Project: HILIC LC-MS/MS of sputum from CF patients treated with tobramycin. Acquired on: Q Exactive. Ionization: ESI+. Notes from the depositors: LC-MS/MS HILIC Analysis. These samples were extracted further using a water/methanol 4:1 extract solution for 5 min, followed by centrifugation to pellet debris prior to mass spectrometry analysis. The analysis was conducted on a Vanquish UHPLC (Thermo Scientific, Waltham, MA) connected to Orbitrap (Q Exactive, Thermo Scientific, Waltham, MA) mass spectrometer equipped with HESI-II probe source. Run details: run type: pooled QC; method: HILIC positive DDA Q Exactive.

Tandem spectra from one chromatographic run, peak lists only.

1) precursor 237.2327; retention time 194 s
(237.233, 100.0);(220.178, 27.5);(220.133, 3.5);(132.840, 2.6);(93.105, 2.3)

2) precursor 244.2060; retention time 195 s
(244.206, 100.0);(181.096, 3.0);(138.092, 3.3);(123.081, 10.2);(107.049, 3.6)

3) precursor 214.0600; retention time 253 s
(191.044, 19.0);(174.018, 10.6);(173.033, 52.1);(156.007, 28.5);(151.002, 4.7);(150.018, 10.9);(132.991, 71.7);(132.007, 100.0);(105.146, 4.9);(96.888, 4.5)

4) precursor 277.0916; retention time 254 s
(219.039, 31.3);(214.059, 6.6);(191.044, 44.7);(174.036, 4.1);(174.017, 2.7);(173.033, 100.0);(156.007, 15.0);(150.017, 4.3);(132.991, 12.0);(132.007, 26.0)

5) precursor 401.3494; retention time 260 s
(343.296, 13.2);(241.236, 18.9);(240.232, 100.0)

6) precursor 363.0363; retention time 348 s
(347.013, 8.4);(346.010, 69.4);(303.021, 13.5);(302.019, 100.0);(258.030, 13.8);(243.006, 9.7);(229.999, 9.5);(217.027, 8.7);(212.024, 3.4);(200.972, 3.4);(186.045, 7.9);(174.009, 8.4);(172.030, 16.1);(162.009, 12.0);(130.967, 4.2);(116.951, 3.6);(114.935, 13.0);(112.100, 83.5)

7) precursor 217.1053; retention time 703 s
(217.105, 100.0);(211.881, 6.3);(201.112, 9.7);(183.103, 8.4);(150.975, 10.9);(95.086, 11.7);(81.070, 8.4);(75.019, 4.9)
